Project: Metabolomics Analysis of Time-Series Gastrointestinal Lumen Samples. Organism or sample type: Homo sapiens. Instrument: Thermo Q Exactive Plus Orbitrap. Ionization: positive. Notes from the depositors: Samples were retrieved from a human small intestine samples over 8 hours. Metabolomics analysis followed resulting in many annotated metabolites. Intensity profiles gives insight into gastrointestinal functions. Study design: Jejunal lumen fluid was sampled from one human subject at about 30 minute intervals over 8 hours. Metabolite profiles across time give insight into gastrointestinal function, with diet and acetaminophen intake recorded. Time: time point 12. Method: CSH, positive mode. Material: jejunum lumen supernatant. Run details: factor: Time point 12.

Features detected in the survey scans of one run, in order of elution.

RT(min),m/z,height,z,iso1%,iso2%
0.04,135.1021,6.2e5,-,-,-
0.07,144.9828,3.4e5,-,-,-
0.16,142.0044,2.8e5,-,-,-
0.16,214.0679,1.4e5,-,-,-
0.17,125.9868,2.6e5,-,-,-
0.18,135.1021,6.7e5,-,-,-
0.19,171.1498,3.0e5,-,-,-
0.21,214.1464,5.0e5,-,-,-
0.25,135.1021,6.7e5,-,-,-
0.27,139.1236,5.2e5,-,-,-
0.32,214.1132,1.7e5,-,-,-
0.34,135.1021,5.9e5,-,-,-
0.36,214.0680,1.2e5,-,-,-
0.36,196.1621,1.4e5,-,-,-
0.37,196.1810,1.5e5,-,-,-
0.38,236.1686,2.4e5,-,-,-
0.39,365.1069,1.0e6,-,-,-
0.39,482.2959,9.5e5,1,28,-
0.39,462.2690,8.5e5,1,28,-
0.39,528.3013,5.8e5,1,27,-
0.39,232.0284,4.0e5,-,-,-
0.39,354.1020,3.8e5,-,-,-
0.39,360.1517,3.6e5,-,-,-
0.39,370.1515,3.2e5,-,-,-
0.39,380.1176,3.2e5,-,-,-
0.39,352.1620,3.2e5,-,-,-
0.39,568.2969,3.0e5,-,-,-
0.39,527.1607,2.9e5,-,-,-
0.39,298.1160,2.3e5,-,-,-
0.39,271.1664,2.1e5,-,-,-
0.39,257.1143,1.9e5,-,-,-
0.39,289.1771,1.8e5,-,-,-
0.39,526.2859,1.6e5,-,-,-
0.39,500.3069,5.0e5,1,36,-
0.39,166.0731,3.2e5,-,-,-
0.39,297.1548,3.2e5,-,-,-
0.39,356.1485,3.2e5,-,-,-
0.39,277.0911,2.5e5,-,-,-
0.39,293.0577,2.1e5,-,-,-
0.39,392.1332,1.9e5,-,-,-
0.39,512.3062,1.9e5,-,-,-
0.39,350.2553,1.8e5,-,-,-
0.39,230.1034,1.4e5,-,-,-
0.39,132.0773,1.4e5,-,-,-
0.40,371.1916,6.5e5,-,-,-
0.40,291.0963,6.4e5,-,-,-
0.40,413.2014,3.9e5,-,-,-
0.40,189.0743,3.4e5,-,-,-
0.40,401.1482,1.6e5,-,-,-
0.40,428.2064,1.6e5,-,-,-
0.40,398.1958,1.5e5,-,-,-
0.40,396.1802,1.4e5,-,-,-
0.41,241.2046,1.1e6,2,27,-
0.41,258.1112,7.8e5,1,13,-
0.41,155.0546,5.4e5,-,-,-
0.41,138.0556,4.6e5,-,-,-
0.41,158.9647,4.2e5,-,-,-
0.41,218.1524,3.4e5,-,-,-
0.41,157.0842,3.2e5,-,-,-
0.41,182.0821,3.0e5,-,-,-
0.41,231.0853,2.8e5,-,-,-
0.41,144.1025,2.4e5,-,-,-
0.41,139.0507,2.2e5,-,-,-
0.41,397.2078,2.2e5,-,-,-
0.41,326.1702,2.2e5,-,-,-
0.41,164.1282,1.9e5,-,-,-
0.41,432.2819,1.7e5,-,-,-
0.41,296.1707,1.7e5,-,-,-
0.41,269.1148,1.6e5,-,-,-
0.41,220.1682,1.5e5,-,-,-
0.41,413.2679,1.5e5,-,-,-
0.41,199.1085,1.4e5,-,-,-
0.41,246.2441,1.2e5,-,-,-
0.41,476.3089,1.2e5,-,-,-
0.41,187.1083,1.2e5,-,-,-
0.42,136.0488,1.1e6,-,-,-
0.42,151.0972,1.0e6,-,-,-
0.42,271.0758,9.1e5,1,15,-
0.42,166.0870,8.1e5,1,11,-
0.42,132.1025,7.9e5,-,-,-
0.42,239.1499,7.8e5,1,13,15
0.42,430.9155,6.8e5,-,-,-
0.42,146.0930,5.6e5,-,-,-
0.42,498.9033,5.2e5,-,-,-
0.42,362.9279,5.1e5,-,-,-
0.42,230.1188,3.9e5,-,-,-
0.42,140.0687,3.7e5,-,-,-
0.42,134.1181,3.4e5,-,-,-
0.42,261.1321,3.3e5,-,-,-
0.42,256.1765,3.0e5,-,-,-
0.42,188.0713,3.0e5,-,-,-
0.42,220.1200,2.9e5,-,-,-
0.42,121.0402,2.8e5,-,-,-
0.42,300.2031,2.7e5,-,-,-
0.42,344.2295,2.4e5,-,-,-
0.42,196.0981,2.3e5,-,-,-
0.42,153.0665,2.2e5,-,-,-
0.42,157.0979,2.2e5,-,-,-
0.42,205.0981,2.1e5,-,-,-
0.42,266.1400,2.0e5,-,-,-
